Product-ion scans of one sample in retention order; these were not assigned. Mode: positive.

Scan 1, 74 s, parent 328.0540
316.6559	568
116.0464	581
97.0291	999
84.9073	546
57.9403	536

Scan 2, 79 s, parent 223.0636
209.0131	999
157.1549	239
101.9464	240
82.0966	246
67.9152	256

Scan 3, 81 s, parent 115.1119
108.9590	64
96.9960	197
95.0166	91
93.0374	50
91.0582	999
90.9485	165
81.0008	123
59.0514	39

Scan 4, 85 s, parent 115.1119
110.9879	49
108.9588	54
96.9960	280
95.0165	95
93.0373	43
92.8939	42
92.0616	63
91.0576	999
90.9484	145
81.0008	66

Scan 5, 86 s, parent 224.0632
209.0128	385
204.3133	226
180.4611	200
173.5190	999
72.3656	235
71.5740	213
67.1296	177
66.0243	175
65.7261	176
64.8594	185
57.7648	217

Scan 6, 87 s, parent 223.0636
209.0131	999
209.0026	188
173.5197	992
113.6436	187
110.6232	180
92.3045	177
71.6108	185
63.4598	167
52.7226	178
50.8420	172

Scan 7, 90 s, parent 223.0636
209.0130	999
100.0640	175
89.9507	155
56.9799	170
52.0811	165

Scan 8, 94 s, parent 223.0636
209.0133	999
182.9046	193
173.5272	442
173.5185	414
125.7716	203
86.5128	175
68.0343	197
66.5664	180
63.2193	180
62.4311	173
55.3049	175

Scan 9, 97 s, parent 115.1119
108.9590	66
101.1144	40
96.9960	195
95.0167	196
91.0582	999
90.9484	147
81.0008	47
56.0471	45

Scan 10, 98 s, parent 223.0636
220.7506	227
209.0135	999
173.5196	921
143.3189	197
113.2261	178
101.9552	177
88.1453	176
67.2715	207
59.4757	191
57.2691	181
52.4114	203
51.6054	188

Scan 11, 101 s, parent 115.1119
108.9592	82
96.9961	201
95.0167	188
93.0375	42
92.0576	73
91.0582	999
90.9484	152
86.0062	48
81.0008	89
63.8902	42
62.9771	41

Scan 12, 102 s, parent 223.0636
209.0129	383
177.2161	183
173.5233	999
143.9787	180
60.2503	170
54.6654	184
52.4809	195

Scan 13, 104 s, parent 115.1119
96.9959	184
95.0163	72
91.0576	999
90.9485	228
81.0010	173
69.8857	36

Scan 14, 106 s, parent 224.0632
192.0814	999
155.9763	874
74.1006	950
74.0343	837
74.0312	828

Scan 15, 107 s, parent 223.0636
209.0132	773
173.5276	199
173.5201	999
91.8595	183
89.6594	170
82.3220	171
80.0520	165
75.2176	206
73.8403	175
72.8410	188
69.2586	196
54.4014	155

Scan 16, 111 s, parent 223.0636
209.0134	999
116.1219	170
113.8514	170
66.0375	174

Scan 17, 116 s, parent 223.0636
209.0131	999
207.0334	556
170.9936	474
110.8691	407

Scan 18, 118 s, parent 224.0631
209.0124	963
139.9669	911
123.9628	999
81.0249	858

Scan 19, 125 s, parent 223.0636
209.0134	999
91.0580	329
63.0663	247
55.9890	266

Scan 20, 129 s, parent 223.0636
215.7476	213
209.0133	999
190.9896	179
155.9754	247
152.8771	186
71.0155	179
68.9370	222

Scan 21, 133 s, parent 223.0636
209.0134	999
137.8812	216
133.9404	205
132.9590	200
110.9789	186
89.9246	193
89.0157	198

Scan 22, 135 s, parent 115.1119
108.9591	55
96.9960	163
95.0165	55
91.0582	999
90.9485	151
81.0009	139
66.0436	32

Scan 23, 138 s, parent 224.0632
209.0661	423
209.0131	999
155.9760	536
153.9111	369
125.0347	444
121.0825	431
69.0872	406
53.9857	450

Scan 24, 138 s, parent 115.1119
112.0010	42
96.9960	180
95.0165	140
93.0372	79
91.0582	999
90.9485	215
81.0008	108
68.0042	40

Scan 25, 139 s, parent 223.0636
209.0131	999
203.8019	207
196.9923	204
175.1948	192
136.8360	197
101.1216	190
91.0582	202

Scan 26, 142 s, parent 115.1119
101.0565	33
96.9959	152
95.0166	84
93.0373	57
92.0613	35
92.0579	62
91.0582	999
90.9486	158
81.9474	36
81.0009	76

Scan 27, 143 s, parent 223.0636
209.0131	609
208.2392	171
173.5222	999
148.2810	152
97.2540	137
94.1118	147
83.3717	146
79.4933	161
62.6132	155

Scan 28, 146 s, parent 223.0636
216.1704	151
209.0133	999
196.2242	147
191.2108	144
166.1210	158
159.1038	143
92.9245	179

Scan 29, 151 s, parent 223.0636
209.0135	681
173.5231	999
148.7773	162
134.0612	143
113.8381	162
99.2432	150
97.7230	139
95.2315	147
77.8477	143
64.1500	132
60.8158	129
59.5147	127

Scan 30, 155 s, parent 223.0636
209.0130	999
151.1700	427
83.8935	417
64.9648	440
64.0044	437

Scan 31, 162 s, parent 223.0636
209.0134	999
189.0622	231
186.0349	235
182.1564	284
180.2073	260
166.0435	238
109.0783	220
103.0546	220
91.0581	295
66.0155	246

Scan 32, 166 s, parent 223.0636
209.0126	999
185.8304	425
175.1833	481
131.0060	541
111.8554	430
98.8771	485
83.0142	408

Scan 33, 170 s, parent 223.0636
209.0134	999
186.8022	151
59.0511	137
55.8983	206
50.0471	155

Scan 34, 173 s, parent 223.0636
209.0131	581
178.5927	126
173.5279	413
173.5187	999
165.8225	133
117.5434	119
84.6255	120
77.2338	121
53.7550	123
53.7395	111

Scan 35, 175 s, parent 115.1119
108.9589	67
96.9961	221
95.0167	174
95.0133	45
93.0374	65
92.0576	45
91.0582	999
90.9485	176
81.0008	72
78.8719	45

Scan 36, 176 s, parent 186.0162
149.0085	208
134.8242	188
116.9728	732
88.0401	999

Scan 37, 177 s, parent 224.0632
209.0132	255
184.4785	160
173.5257	999
155.9757	215
141.9406	170
125.7085	165
66.2139	150
65.6398	159
61.5437	177
57.1368	152

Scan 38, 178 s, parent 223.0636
209.0133	251
173.5217	999
164.3146	139
157.7895	169
136.2699	156
112.7908	150
73.9002	131
72.1279	126
71.7439	142
67.4971	125
61.3954	141
56.5926	129
53.3064	147

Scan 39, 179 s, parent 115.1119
108.9590	51
96.9961	87
95.0168	158
93.0373	74
91.0582	999
90.9485	161
81.0008	110
54.0285	35

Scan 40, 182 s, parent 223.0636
209.0136	999
209.0030	304
155.8541	223
90.0236	215
87.9995	227
53.0108	243

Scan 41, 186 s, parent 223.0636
209.0137	999
207.1361	169
181.8481	170
120.8773	180
67.9793	185

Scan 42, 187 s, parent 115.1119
107.0758	41
96.9958	61
95.0167	176
91.0576	999
90.9483	151
81.0008	82

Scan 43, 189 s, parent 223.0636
219.8068	443
209.0131	999
168.0623	490
165.9988	433
121.0956	458
101.0124	457
97.9736	408
84.9707	483
76.9432	456
67.0472	466

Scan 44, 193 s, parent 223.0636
209.0133	999
151.1830	302
128.9523	238
59.9309	271
56.8940	231

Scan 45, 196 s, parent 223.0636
209.0130	999
207.0338	189
68.9301	172
66.0163	152
65.9410	150

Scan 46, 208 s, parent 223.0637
209.0135	509
173.5280	600
173.5183	999
139.2128	93
123.6145	98
106.8063	100
73.6831	108
67.6357	97
63.9047	99
56.7480	97
54.7004	93
53.0838	102
52.4357	95

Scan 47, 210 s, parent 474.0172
279.0127	414
248.9960	855
235.8132	220
230.7866	248
202.9712	985
199.2304	250
189.8498	207
180.7843	216
152.9656	217
148.8136	219
137.1577	226
136.0630	999
92.9707	223
86.1068	246

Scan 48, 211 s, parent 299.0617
299.0643	837
285.0291	222
284.0323	291
267.0011	206
217.0517	175
160.9705	181
130.9394	999
72.0524	214

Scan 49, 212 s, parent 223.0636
209.0136	999
149.1963	167
122.0756	186
90.0346	200
59.9423	166

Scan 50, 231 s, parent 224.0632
209.0125	999
163.8236	703
141.8530	802
107.9721	663
61.0662	745
50.9405	678

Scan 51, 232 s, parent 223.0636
209.0125	891
173.5264	999
173.5176	654
114.7531	280
98.3584	259
94.5508	236
61.9386	215
59.1232	239
57.6913	283
57.4805	247
51.4885	249

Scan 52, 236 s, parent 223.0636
219.9344	200
209.0135	999
209.0026	247
85.9567	177
77.9925	195
75.9179	201

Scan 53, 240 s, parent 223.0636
220.4277	127
210.6948	133
209.0128	410
173.5279	720
173.5183	999
161.9640	110
159.1028	132
143.3797	115
136.2931	123
99.3336	117
65.2961	113
59.1250	114
51.7543	120
50.3105	108

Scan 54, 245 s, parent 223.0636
209.0124	269
172.9535	192
154.9430	122
153.0419	140
152.0571	999
104.0613	135
98.0783	129
90.0899	136

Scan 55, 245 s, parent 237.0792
237.0805	88
223.0655	269
193.9314	84
188.9261	97
170.9155	71
168.9364	59
153.0417	119
152.0568	999
125.8541	60
75.0126	53

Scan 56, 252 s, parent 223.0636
213.1456	503
209.0124	999
190.9713	575
156.0024	509
140.9596	562
138.1741	506
133.1337	613
103.0677	547
94.8787	635
64.9733	513

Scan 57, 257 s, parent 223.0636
209.0133	999
180.9594	590
120.8715	561
119.9292	585
108.8633	572
59.9909	501
59.9177	598
51.9225	526

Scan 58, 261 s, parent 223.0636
219.2150	833
208.9755	827
169.2001	853
116.0860	846
112.0805	999
81.9883	815
72.0878	763
54.9826	761

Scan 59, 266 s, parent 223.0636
209.0122	388
173.5279	548
173.5192	999
170.9029	261
150.5325	256
132.1899	277
123.0079	278
86.6075	295
74.1795	291
56.1743	284
54.2934	250
51.4460	244

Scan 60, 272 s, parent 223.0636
209.0130	882
149.1518	883
125.9677	900
110.0682	999
51.9878	864

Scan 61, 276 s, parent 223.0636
173.5243	999
157.7552	153
136.3759	132
126.0708	149
121.9206	130
111.9974	135
72.1566	135
70.1340	139
68.3155	149
67.6892	140
66.6218	147

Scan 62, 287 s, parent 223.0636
176.7814	793
149.0242	999
142.0610	929
53.9025	829

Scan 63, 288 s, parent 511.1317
267.0609	36
221.0187	760
174.9768	115
148.9975	52
123.0419	999
120.9663	151
101.0599	37

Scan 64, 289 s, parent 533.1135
289.0428	267
271.0320	999
243.0006	225
187.0956	45
142.9482	209
124.9377	157

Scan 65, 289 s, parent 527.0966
470.8878	73
352.9738	188
334.9605	388
301.0384	243
283.0251	307
280.9510	111
273.0065	242
262.9409	70
254.9945	414
252.9191	271
234.9097	147
172.9536	84
154.9428	52
101.0606	999

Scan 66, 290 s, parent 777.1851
340.9655	46
289.0425	802
271.0320	999
243.0007	268
142.9476	67
124.9377	91

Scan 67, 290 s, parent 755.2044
336.9946	116
267.0611	160
221.0187	999
174.9782	67
148.9984	32
123.0419	540
120.9671	90
101.0600	167

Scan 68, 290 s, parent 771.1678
435.0164	294
381.0047	93
362.9948	221
352.9712	463
337.0366	331
334.9605	999
301.0383	289
283.0257	322
280.9507	155
273.0063	105
262.9409	90
254.9962	248
252.9203	109
101.0599	937

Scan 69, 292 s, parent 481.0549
431.6754	270
343.2586	275
308.3768	240
291.0444	230
275.1498	244
261.7401	258
196.1607	304
177.0986	246
120.9849	236
101.0606	999

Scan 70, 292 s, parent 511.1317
267.0615	36
221.0188	764
174.9769	115
148.9976	52
123.0419	999
120.9664	151
101.0600	47

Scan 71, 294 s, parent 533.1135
289.0429	271
271.0320	999
258.9238	31
243.0009	194
142.9484	172
124.9387	154

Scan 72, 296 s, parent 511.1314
339.9066	39
326.9433	40
314.3870	38
221.0186	664
174.9777	57
135.8922	48
123.0419	999
120.9671	174
119.9407	38
86.8851	37
78.0151	47
50.9560	43

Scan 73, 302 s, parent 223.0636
188.9855	934
119.0815	999
91.8641	915
78.9008	977
71.9347	899
56.9321	907

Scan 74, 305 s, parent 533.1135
383.8048	525
285.0399	602
271.0333	999
262.1416	594
137.8277	576
67.9687	520

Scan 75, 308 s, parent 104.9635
96.9960	197
95.0498	50
95.0162	231
93.0373	66
91.0576	999
81.0010	174

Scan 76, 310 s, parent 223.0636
113.1260	940
84.1192	999
59.0635	914
50.0309	831

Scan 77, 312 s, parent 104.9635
96.9960	205
95.0500	131
95.0162	218
93.0376	144
91.0582	999
81.0010	137
75.9236	31

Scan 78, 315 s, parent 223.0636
216.8541	935
215.9974	999
154.0969	848
84.9903	991
70.0448	928
59.0799	852

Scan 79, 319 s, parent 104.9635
96.9961	184
95.0501	121
95.0163	231
93.0372	100
91.0582	999
81.0010	125

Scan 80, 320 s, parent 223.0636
209.0138	999
176.0330	904
139.8623	787
138.1290	948
113.0587	835
89.0506	920
56.9184	822

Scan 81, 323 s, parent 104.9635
97.9567	32
96.9960	181
95.0500	126
95.0162	262
93.0375	133
91.0576	999
81.0005	231
55.9418	32

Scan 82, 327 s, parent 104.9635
96.9961	185
95.0162	297
93.0372	114
91.0582	999
81.0010	185
79.0217	32
66.0860	32
61.9596	30
57.8922	39
57.8905	34

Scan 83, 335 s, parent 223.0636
209.0126	145
184.7105	117
173.5252	999
172.3550	112
163.5710	105
113.2991	111
74.0565	107
60.1717	99
56.5982	111
52.4622	100
51.8502	103

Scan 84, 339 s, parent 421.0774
266.0392	49
248.0266	110
222.0472	274
204.0367	999
186.0260	198
160.0282	282
142.0177	316
124.0080	49

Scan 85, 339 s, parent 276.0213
222.0488	105
204.0368	240
186.0269	44
178.0400	100
173.0135	225
160.0283	999
156.0339	48
155.0038	105
142.0177	966
131.9751	51
124.0072	181
97.9920	49

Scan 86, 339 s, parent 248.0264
224.8728	98
211.0518	87
160.0283	910
142.0179	999
134.9570	78
124.0078	90
97.0860	85
59.0543	96

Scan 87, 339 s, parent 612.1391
421.0780	204
379.0672	103
333.0977	163
333.0621	173
266.0371	127
248.0266	311
222.0473	280
204.0368	999
186.0261	195
160.0284	48
142.0177	62

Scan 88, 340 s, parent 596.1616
405.1033	80
363.0925	56
319.1022	68
318.1232	100
317.1205	999
317.0883	67
206.0697	249
188.0594	140

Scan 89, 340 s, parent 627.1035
349.0352	105
331.0427	83
307.0018	59
305.0465	317
305.0285	71
300.0603	78
287.0515	962
263.0105	59
260.0293	89
252.0576	61
220.0093	999
219.0016	778
202.0000	290
200.9908	509

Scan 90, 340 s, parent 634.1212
461.0590	124
444.0667	69
443.0600	999
425.0493	170
399.0697	273
384.0227	174
270.0085	630

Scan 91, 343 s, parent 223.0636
209.0129	106
200.3243	93
173.5268	999
173.5173	668
135.7126	91
131.9972	97
82.8311	89
78.2371	86
76.2589	84
69.2936	86
65.2050	79
58.4949	87
58.0456	90

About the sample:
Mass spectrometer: Thermo Fusion
Sample: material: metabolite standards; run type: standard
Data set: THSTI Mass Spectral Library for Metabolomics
